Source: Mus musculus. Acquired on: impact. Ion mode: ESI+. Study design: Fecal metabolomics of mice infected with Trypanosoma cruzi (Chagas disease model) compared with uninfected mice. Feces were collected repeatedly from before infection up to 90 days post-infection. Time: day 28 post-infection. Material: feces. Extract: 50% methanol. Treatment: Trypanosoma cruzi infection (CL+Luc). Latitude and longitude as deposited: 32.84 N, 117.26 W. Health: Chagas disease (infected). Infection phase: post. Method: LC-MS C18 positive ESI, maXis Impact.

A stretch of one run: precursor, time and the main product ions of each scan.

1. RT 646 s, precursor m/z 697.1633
Intense (over 20%): 117.095,175.137,366.236,380.245,389.252,395.251,409.266,424.275,424.776,447.295,453.296,467.314,477.306,496.329,505.335,563.377,621.424,648.107,648.444,679.460

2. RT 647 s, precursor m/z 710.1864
Intense (over 20%): 175.136,388.243,389.252,405.247,409.270,417.271,438.288,446.287,447.296,467.312,475.309,504.331,505.332,533.349,563.377,621.419,679.457,695.456,706.476,706.808,707.143,707.477

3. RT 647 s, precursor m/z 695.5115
Intense (over 20%): 117.095,175.138,186.129,389.251,395.257,409.270,419.264,424.276,438.291,447.294,453.299,467.312,482.317,505.334,563.375,621.419,648.116,648.449,679.459,692.136,692.471,692.811

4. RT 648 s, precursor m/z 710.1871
Intense (over 20%): 117.096,175.137,380.249,388.248,417.268,438.289,446.288,447.293,467.315,475.308,496.329,504.329,505.339,563.378,621.419,637.414,679.460,695.451,706.473,706.806,707.142,707.475

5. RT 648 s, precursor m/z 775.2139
Intense (over 20%): 99.084,157.128,389.252,409.272,425.269,438.288,467.310,496.336,621.420,648.103,648.439,679.457,696.806,697.145,697.480,697.815,711.488,711.821,726.160,737.519,760.181,760.523

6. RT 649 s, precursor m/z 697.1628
Intense (over 20%): 380.247,389.253,419.263,424.272,438.290,447.293,482.316,496.332,505.332,511.333,563.378,679.455

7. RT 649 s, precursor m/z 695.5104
Intense (over 20%): 117.096,157.124,366.233,389.252,395.254,419.264,424.274,438.289,447.295,453.294,467.309,477.303,482.314,505.334,535.345,540.357,621.420,651.430,679.458,692.133,692.473,692.808

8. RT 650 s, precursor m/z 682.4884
Intense (over 20%): 108.091,117.095,132.106,175.136,380.250,389.255,409.267,409.772,447.292,467.310,491.320,505.335,621.407,662.785,663.117,678.701,678.951,679.196,679.456,680.468,680.717,680.971

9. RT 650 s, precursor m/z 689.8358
Intense (over 20%): 117.095,175.137,361.222,366.234,380.249,389.254,395.253,402.261,409.268,419.262,424.274,424.776,438.288,447.291,453.296,467.310,482.314,482.816,505.339,511.336,511.837,540.361

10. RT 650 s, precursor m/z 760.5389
Intense (over 20%): 175.139,374.231,395.253,410.254,417.262,438.294,439.285,447.294,496.326,511.338,548.360,563.384,648.110,696.802,697.478,711.480,711.816,712.151,758.018,758.253,758.503,758.763

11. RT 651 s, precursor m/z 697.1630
Intense (over 20%): 117.095,395.253,409.268,419.263,438.288,447.295,453.295,482.318,511.337,621.418,679.464

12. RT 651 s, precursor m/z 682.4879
Intense (over 20%): 117.095,175.135,389.252,402.265,431.281,433.279,447.296,467.314,489.320,496.333,505.335,525.354,563.377,621.416,662.792,665.446,678.950,679.202,679.455,680.466,680.721,680.968

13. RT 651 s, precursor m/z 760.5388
Intense (over 20%): 99.085,117.095,133.090,175.136,380.247,432.275,489.315,490.815,505.334,548.349,563.374,621.417,696.813,697.144,697.477,711.815,737.495,745.502,745.840,746.172,757.770,758.266

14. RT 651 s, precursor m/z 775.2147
Intense (over 20%): 117.096,389.254,425.271,438.290,447.295,467.311,490.321,496.329,496.835,505.328,525.349,599.383,682.133,696.806,697.141,697.466,737.499,745.506,745.838,760.180,760.515,760.851

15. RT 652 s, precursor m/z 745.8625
Intense (over 20%): 99.085,117.095,157.108,419.266,438.294,439.282,453.303,460.299,482.313,482.817,526.346,540.361,682.468,696.806,697.137,697.477,726.156,726.498,726.828,737.506,742.177,743.170

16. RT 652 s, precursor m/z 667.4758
Intense (over 20%): 117.096,389.256,409.271,438.293,447.295,505.337,563.378,648.111,648.443,648.778,663.793,664.123
Moderate (5 to 20%): 115.081,175.138,233.175,380.251,525.354,621.421,649.114,664.470,665.442

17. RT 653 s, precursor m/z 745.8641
Intense (over 20%): 117.095,157.126,381.240,389.250,395.253,410.260,424.275,439.285,453.298,468.304,496.332,497.331,497.824,505.330,682.126,682.465,696.811,697.142,697.473,697.813,726.162,737.498

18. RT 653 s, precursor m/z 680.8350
Intense (over 20%): 117.096,375.239,402.258,409.269,431.281,433.279,447.294,467.311,489.325,491.319,505.338,563.378,621.414,677.458,677.710,677.800,677.960,678.209,678.451,678.699,678.951,679.203

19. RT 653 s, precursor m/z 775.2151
Intense (over 20%): 117.095,380.251,389.249,438.289,447.297,454.290,467.311,483.309,525.356,563.378,621.419,679.459,682.472,696.805,697.144,737.500,745.507,745.836,746.174,760.192,760.514,760.857

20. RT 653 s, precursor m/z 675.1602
Intense (over 20%): 117.096,157.128,373.243,375.240,380.249,389.251,402.263,409.270,409.771,431.284,431.784,433.279,438.291,447.296,460.304,467.309,489.326,489.824,496.330,505.338,518.347,547.366

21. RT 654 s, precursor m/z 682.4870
Intense (over 20%): 117.095,402.263,409.268,431.282,438.290,447.292,460.303,467.308,489.321,505.336,563.379,621.415,665.444,678.956,679.457,680.465,680.719,680.970

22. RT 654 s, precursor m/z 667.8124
Intense (over 20%): 117.095,175.136,313.202,380.245,389.252,409.270,409.773,438.290,438.792,447.295,467.310,496.328,496.832,505.335,525.352,554.375,563.378,621.420,648.105,648.442,648.779

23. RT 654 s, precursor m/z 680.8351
Intense (over 20%): 175.137,375.234,389.251,402.262,409.271,431.282,433.278,438.291,447.291,460.304,496.330,505.339,563.377,621.418,677.460,677.706,677.790,677.959,678.206,678.453,678.701,678.949

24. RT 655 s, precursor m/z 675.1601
Intense (over 20%): 313.203,371.243,373.242,380.247,389.253,402.261,409.267,431.282,431.785,433.280,438.288,447.295,460.303,460.805,467.312,467.813,489.322,496.332,505.336,518.343,525.351,547.363

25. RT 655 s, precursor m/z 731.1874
Intense (over 20%): 99.085,175.136,215.152,447.294,453.294,482.315,505.336,533.355,563.378,679.457,682.130,682.465,682.804,683.121,683.466,695.450,711.479,711.816,712.139,723.482,727.490,728.498

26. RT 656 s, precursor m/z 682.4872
Intense (over 20%): 380.249,402.259,431.280,438.289,447.294,460.300,467.308,621.414,665.446,679.458,680.464,680.974

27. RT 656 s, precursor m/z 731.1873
Intense (over 20%): 99.085,115.080,117.094,233.177,380.249,389.251,417.263,475.809,496.333,504.331,505.332,533.347,540.355,563.374,637.413,667.788,682.136,682.462,682.799,695.454,711.487,711.820

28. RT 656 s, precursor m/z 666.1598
Intense (over 20%): 117.096,175.136,380.247,389.253,409.267,409.771,438.288,438.793,447.294,467.310,496.330,496.832,505.334,525.354,563.374,621.419,622.419,662.706,662.785,663.118,663.451,663.789

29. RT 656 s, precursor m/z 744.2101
Intense (over 20%): 117.096,389.253,409.265,410.257,447.295,468.298,497.325,526.341,621.418,667.784,679.466,682.134,682.464,740.496,740.833,741.169,741.516,741.840
Moderate (5 to 20%): 431.283,555.366,623.400,667.454

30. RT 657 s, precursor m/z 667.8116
Intense (over 20%): 117.095,380.249,389.253,409.270,409.769,438.287,447.295,467.310,496.331,505.336,525.350,563.379,621.419

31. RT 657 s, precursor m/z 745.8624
Intense (over 20%): 117.096,380.245,381.242,389.250,409.269,410.257,438.291,447.290,467.310,468.303,496.329,497.321,526.344,555.361,613.407,621.425,667.455,667.789,682.464,730.829,731.168,737.504

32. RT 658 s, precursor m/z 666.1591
Intense (over 20%): 117.095,175.136,186.128,313.203,351.228,380.248,389.253,409.271,438.290,438.794,447.292,467.313,467.812,496.330,505.335,525.353,554.375,563.376,621.417,662.791,663.119,663.448

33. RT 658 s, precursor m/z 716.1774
Intense (over 20%): 99.085,117.095,132.107,175.136,195.150,453.297,467.311,621.416,667.461,667.791,668.125,668.466,696.810,697.145,697.476,712.488,712.813,713.476,713.979,714.184,714.231,714.482

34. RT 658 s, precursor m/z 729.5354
Intense (over 20%): 157.126,175.138,380.244,389.251,409.271,417.267,438.291,446.288,447.292,504.331,505.336,525.361,563.375,621.416,667.459,679.464,682.132,682.471,725.819,726.156,726.489,726.827

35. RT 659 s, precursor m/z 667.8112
Intense (over 20%): 117.095,380.249,389.253,409.267,438.290,438.794,447.295,467.311,496.332,505.336,525.351,563.377,621.419

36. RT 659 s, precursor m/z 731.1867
Intense (over 20%): 388.248,389.255,405.251,417.270,438.288,446.288,447.293,475.308,504.327,505.335,533.348,562.370,563.373,621.414,667.796

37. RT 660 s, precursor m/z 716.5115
Intense (over 20%): 117.095,380.247,395.252,409.269,424.273,447.293,453.292,467.312,482.314,505.332,621.420,667.456,667.791,668.133,668.460,679.465,696.808,697.146,714.231,714.481,714.726,714.985

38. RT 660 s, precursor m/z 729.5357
Intense (over 20%): 389.253,417.267,438.292,446.286,447.294,467.311,475.308,475.810,496.332,504.330,505.337,533.354,562.373,563.380,637.414,667.789,679.461,682.468,725.825,726.153,726.490,726.829

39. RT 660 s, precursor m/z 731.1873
Intense (over 20%): 175.137,417.264,438.289,446.288,447.295,463.291,467.314,475.306,504.329,563.376,621.420,667.452,667.791,668.126,716.153,716.487,729.491

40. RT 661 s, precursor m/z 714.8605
Intense (over 20%): 117.096,389.254,395.253,424.272,447.293,453.292,467.307,477.309,482.316,496.332,505.336,511.335,621.416,667.456,667.789,668.125,679.460,709.472,711.483,711.816,712.146,712.486

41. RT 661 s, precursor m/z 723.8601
Intense (over 20%): 417.263,667.457,667.792,668.126,668.459,701.818
Moderate (5 to 20%): 117.095,380.249,388.245,389.251,409.271,438.292,446.288,447.290,467.310,504.331,505.332,668.797,701.475,721.480,721.811,722.157

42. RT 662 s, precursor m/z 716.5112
Intense (over 20%): 175.137,389.254,409.265,419.263,424.273,438.293,447.296,453.296,482.315,505.331,511.339,540.358,667.456,667.791,668.124,679.462,709.470,713.983,714.232,714.482,714.739,714.980

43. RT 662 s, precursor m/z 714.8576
Intense (over 20%): 117.094,395.253,409.271,419.264,424.274,438.291,447.290,453.292,467.309,482.316,505.340,511.340,621.418,667.463,667.794,668.129,679.462,709.474,711.482,711.820,712.154,712.489

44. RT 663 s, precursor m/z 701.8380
Intense (over 20%): 132.106,389.252,682.136,682.203,682.466,682.802,698.982,699.228,699.475
Moderate (5 to 20%): 86.101,115.079,117.096,157.124,175.138,233.179,313.203,447.293,667.791,682.688,683.130,699.728,699.971

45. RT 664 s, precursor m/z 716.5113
Intense (over 20%): 395.257,419.264,424.276,438.293,447.294,453.297,482.313,496.335,511.337,667.796,668.126,679.465,714.233,714.487

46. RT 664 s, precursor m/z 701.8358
Intense (over 20%): 117.095,132.107,157.127,175.136,389.252,409.269,438.293,447.297,460.305,467.315,489.322,496.333,505.340,563.378,679.462,682.137,682.464,682.802,698.978,699.232,699.481,699.734

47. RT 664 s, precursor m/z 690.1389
Intense (over 20%): 667.458,667.793,668.128,668.463,686.471,686.805,687.139,687.476,687.810
Moderate (5 to 20%): 668.797,688.137,688.472
Faint (up to 5%): 380.248,438.287,669.127,670.950,671.198,671.456,686.137,688.214

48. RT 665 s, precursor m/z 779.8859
Intense (over 20%): 117.096,157.124,389.256,409.274,410.278,439.294,446.288,490.313,554.376,667.453,667.785,701.813,702.153,716.158,716.484,716.826,730.830,731.172,731.505,731.829,741.505,777.187

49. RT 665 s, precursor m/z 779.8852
Intense (over 20%): 99.086,151.091,157.129,352.212,424.275,432.271,446.291,447.294,496.334,497.827,555.877,667.463,667.790,701.484,701.814,702.149,716.152,716.490,716.827,730.833,731.172,760.512

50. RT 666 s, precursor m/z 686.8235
Intense (over 20%): 667.457,667.794,668.128,668.459,683.133,683.470
Moderate (5 to 20%): 117.095,186.128,389.260,409.274,438.296,467.306,496.331,621.425,668.801,670.954,671.192,671.451,679.464,682.810,683.209,683.806

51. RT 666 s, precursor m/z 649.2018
Intense (over 20%): 157.130,175.135,447.301,468.306,505.332,511.342,526.349,563.377,577.385,621.421,622.434,645.674,645.774,645.941,646.469,646.975,647.444

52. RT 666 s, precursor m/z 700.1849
Intense (over 20%): 117.095,389.257,402.266,409.274,431.286,433.279,438.289,447.294,460.304,467.314,489.324,496.334,505.340,563.378,621.417,666.448,696.711,696.808,696.965,697.137,697.491,698.498

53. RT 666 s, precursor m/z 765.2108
Intense (over 20%): 117.096,389.250,419.258,438.792,453.299,468.300,667.797,679.460,701.480,701.817,716.158,716.493,716.827,717.159,717.496,745.509
Moderate (5 to 20%): 115.081,410.252,642.431,745.831,746.194,761.532

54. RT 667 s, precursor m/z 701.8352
Intense (over 20%): 117.095,186.127,375.236,380.252,389.257,402.262,433.277,438.292,438.793,447.293,460.302,467.311,489.325,496.337,505.338,549.360,563.374,621.414,665.442,679.458,699.229,699.483

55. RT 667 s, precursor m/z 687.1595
Intense (over 20%): 438.291,505.336,667.453,667.792,668.129
Moderate (5 to 20%): 115.080,117.096,175.139,186.128,313.200,380.252,389.255,409.273,447.294,467.314,525.354,563.378,621.426,668.467,679.459,680.468,683.463

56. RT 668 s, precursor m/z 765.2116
Intense (over 20%): 89.064,117.096,157.126,175.137,233.174,409.272,446.287,453.303,467.316,468.298,496.332,497.319,679.463,701.487,701.814,702.146,702.486,716.155,716.490,716.822,739.504,745.847

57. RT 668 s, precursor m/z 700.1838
Intense (over 20%): 117.095,389.257,409.266,431.284,433.279,438.286,447.295,460.304,489.324,496.332,505.336,518.347,563.380,621.425,665.442,679.461,696.715,696.807,696.966,697.136,697.216,697.482

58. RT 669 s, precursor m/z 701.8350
Intense (over 20%): 117.095,375.236,389.253,402.262,409.269,431.281,433.280,438.292,447.295,460.304,467.311,489.326,496.330,505.336,525.350,621.417,679.464

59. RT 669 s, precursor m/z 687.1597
Intense (over 20%): 117.095,175.139,186.130,371.245,380.248,389.254,409.268,438.292,447.296,467.312,496.334,505.337,563.379,621.417,667.455,667.791,668.123,668.456,679.462,685.457
Moderate (5 to 20%): 554.381,671.193

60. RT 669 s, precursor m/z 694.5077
Intense (over 20%): 375.237,389.251,402.260,409.269,431.282,438.289,447.295,460.302,460.806,467.310,489.323,491.318,496.333,518.343,525.350,547.357,554.377,563.380,668.126,691.968,692.470,692.959
